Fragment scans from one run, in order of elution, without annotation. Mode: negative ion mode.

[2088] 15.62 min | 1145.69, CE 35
#1 599.33 (55)
#2 908.65 (78)
#3 923.31 (85)
#4 937.40 (63)
#5 956.18 (70)
#6 977.23 (62)
#7 1027.34 (62)
#8 1040.03 (49)
#9 1041.26 (1000)
#10 1081.30 (581)
#11 1097.36 (191)
#12 1098.86 (773)
#13 1099.61 (63)
#14 1103.34 (59)
#15 1123.92 (120)
#16 1125.40 (147)
#17 1126.47 (66)
#18 1134.32 (134)

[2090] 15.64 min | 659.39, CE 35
#1 599.26 (1000)
#2 600.31 (293)

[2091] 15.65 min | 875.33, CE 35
#1 625.83 (51)
#2 668.16 (112)
#3 710.13 (257)
#4 727.85 (1000)
#5 828.00 (58)
#6 828.74 (892)

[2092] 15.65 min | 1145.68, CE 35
#1 435.06 (63)
#2 991.46 (48)
#3 1041.13 (1000)
#4 1052.62 (76)
#5 1061.68 (49)
#6 1075.09 (44)
#7 1076.59 (108)
#8 1077.93 (45)
#9 1078.82 (61)
#10 1081.27 (481)
#11 1081.90 (80)
#12 1087.66 (60)
#13 1097.36 (81)
#14 1098.54 (178)
#15 1099.25 (238)
#16 1101.06 (67)
#17 1102.52 (76)
#18 1114.74 (82)
#19 1122.40 (58)
#20 1126.45 (69)

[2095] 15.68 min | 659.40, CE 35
#1 599.30 (1000)
#2 600.28 (387)
#3 612.92 (41)

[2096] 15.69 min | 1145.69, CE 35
#1 807.74 (57)
#2 851.47 (46)
#3 923.12 (52)
#4 952.52 (68)
#5 968.65 (83)
#6 991.57 (47)
#7 1028.11 (46)
#8 1041.08 (1000)
#9 1055.74 (76)
#10 1061.72 (87)
#11 1072.01 (107)
#12 1081.39 (308)
#13 1098.71 (142)
#14 1099.42 (55)
#15 1113.62 (57)
#16 1121.03 (76)
#17 1125.53 (40)

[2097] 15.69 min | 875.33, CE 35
#1 668.04 (105)
#2 710.09 (207)
#3 727.80 (1000)
#4 828.69 (991)

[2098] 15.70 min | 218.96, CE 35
#1 160.86 (1000)
#2 161.92 (60)

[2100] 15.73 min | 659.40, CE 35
#1 599.32 (1000)
#2 600.26 (321)

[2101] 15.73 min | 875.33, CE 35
#1 668.12 (93)
#2 709.99 (221)
#3 727.79 (1000)
#4 828.75 (718)

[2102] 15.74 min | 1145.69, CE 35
#1 532.23 (131)
#2 734.86 (44)
#3 788.59 (84)
#4 857.29 (44)
#5 973.22 (66)
#6 1006.58 (134)
#7 1033.16 (63)
#8 1041.07 (1000)
#9 1041.79 (231)
#10 1050.33 (47)
#11 1074.18 (55)
#12 1081.40 (426)
#13 1083.87 (48)
#14 1097.35 (221)
#15 1098.57 (262)
#16 1102.67 (71)
#17 1127.58 (75)
#18 1128.64 (103)

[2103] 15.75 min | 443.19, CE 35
#1 143.04 (113)
#2 161.09 (192)
#3 218.94 (829)
#4 219.98 (157)
#5 220.89 (1000)
#6 221.99 (480)
#7 222.93 (293)
#8 237.04 (376)
#9 280.90 (166)
#10 288.98 (298)
#11 338.64 (92)
#12 344.89 (106)
#13 348.06 (319)
#14 352.92 (427)
#15 368.91 (223)
#16 374.36 (194)
#17 375.00 (786)
#18 375.96 (248)
#19 381.86 (136)
#20 387.03 (160)
#21 395.92 (378)
#22 396.92 (522)
#23 397.91 (511)
#24 399.15 (302)
#25 400.06 (604)
#26 404.97 (244)
#27 424.95 (238)
#28 425.99 (111)

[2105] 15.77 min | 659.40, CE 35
#1 599.26 (1000)
#2 600.30 (316)

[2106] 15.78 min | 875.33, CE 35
#1 625.70 (49)
#2 668.09 (88)
#3 709.99 (197)
#4 727.76 (1000)
#5 828.76 (745)

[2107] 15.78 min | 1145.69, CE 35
#1 704.28 (77)
#2 727.66 (61)
#3 901.53 (64)
#4 936.95 (66)
#5 996.59 (64)
#6 1021.51 (68)
#7 1041.12 (1000)
#8 1078.82 (84)
#9 1081.62 (50)
#10 1089.39 (91)
#11 1098.69 (688)
#12 1099.38 (138)
#13 1107.05 (70)
#14 1125.69 (44)

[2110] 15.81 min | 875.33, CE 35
#1 668.06 (93)
#2 710.11 (171)
#3 727.83 (1000)
#4 827.67 (42)
#5 828.73 (877)

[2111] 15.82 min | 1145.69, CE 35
#1 662.98 (48)
#2 793.79 (41)
#3 839.23 (51)
#4 918.89 (49)
#5 962.74 (53)
#6 981.24 (62)
#7 1040.70 (232)
#8 1041.38 (1000)
#9 1053.69 (73)
#10 1075.40 (88)
#11 1081.54 (204)
#12 1083.35 (62)
#13 1087.25 (51)
#14 1097.51 (82)
#15 1098.95 (362)
#16 1108.31 (41)
#17 1126.24 (104)

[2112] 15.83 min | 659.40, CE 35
#1 599.33 (1000)
#2 600.31 (370)

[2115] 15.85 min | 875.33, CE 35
#1 668.11 (101)
#2 710.06 (291)
#3 727.22 (98)
#4 727.85 (1000)
#5 828.14 (165)
#6 828.78 (816)

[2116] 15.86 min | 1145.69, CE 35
#1 776.40 (42)
#2 882.13 (62)
#3 893.56 (66)
#4 922.97 (63)
#5 996.86 (72)
#6 1041.20 (1000)
#7 1058.49 (41)
#8 1075.50 (49)
#9 1081.38 (292)
#10 1082.52 (57)
#11 1087.22 (44)
#12 1097.20 (58)
#13 1098.18 (58)
#14 1098.80 (649)
#15 1115.43 (140)

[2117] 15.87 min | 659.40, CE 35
#1 599.29 (1000)
#2 600.40 (385)

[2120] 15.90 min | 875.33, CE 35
#1 625.64 (65)
#2 668.03 (102)
#3 710.08 (216)
#4 727.22 (99)
#5 727.87 (1000)
#6 828.10 (187)
#7 828.75 (765)

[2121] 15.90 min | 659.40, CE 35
#1 599.34 (1000)
#2 600.34 (302)

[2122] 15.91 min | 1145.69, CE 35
#1 575.22 (42)
#2 631.01 (48)
#3 818.88 (57)
#4 904.61 (67)
#5 937.20 (53)
#6 983.32 (54)
#7 1041.26 (1000)
#8 1041.90 (66)
#9 1079.67 (42)
#10 1081.54 (90)
#11 1096.86 (63)
#12 1098.86 (259)
#13 1099.66 (95)
#14 1122.18 (42)
#15 1124.70 (78)

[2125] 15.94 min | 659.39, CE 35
#1 599.30 (1000)
#2 600.33 (363)

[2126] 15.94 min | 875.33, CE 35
#1 668.19 (109)
#2 709.96 (182)
#3 727.24 (78)
#4 727.87 (1000)
#5 828.67 (935)

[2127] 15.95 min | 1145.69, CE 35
#1 528.44 (48)
#2 609.33 (74)
#3 920.72 (102)
#4 923.96 (58)
#5 996.15 (59)
#6 1041.18 (1000)
#7 1081.54 (438)
#8 1097.50 (60)
#9 1098.55 (365)
#10 1099.44 (131)
#11 1110.41 (54)
#12 1114.05 (84)
#13 1124.42 (125)
#14 1125.81 (42)
#15 1126.58 (99)

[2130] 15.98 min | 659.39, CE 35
#1 599.31 (1000)
#2 600.37 (298)
#3 613.18 (44)

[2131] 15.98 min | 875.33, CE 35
#1 626.00 (43)
#2 668.09 (123)
#3 710.14 (227)
#4 727.21 (116)
#5 727.84 (1000)
#6 828.03 (103)
#7 828.88 (928)

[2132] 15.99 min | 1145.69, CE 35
#1 521.19 (54)
#2 875.67 (80)
#3 937.84 (49)
#4 939.09 (48)
#5 979.43 (110)
#6 1002.68 (62)
#7 1040.69 (137)
#8 1041.39 (1000)
#9 1053.30 (80)
#10 1054.09 (54)
#11 1061.47 (61)
#12 1079.28 (60)
#13 1081.25 (68)
#14 1096.90 (52)
#15 1098.62 (589)
#16 1099.39 (292)
#17 1100.34 (64)
#18 1121.11 (45)
#19 1122.28 (141)

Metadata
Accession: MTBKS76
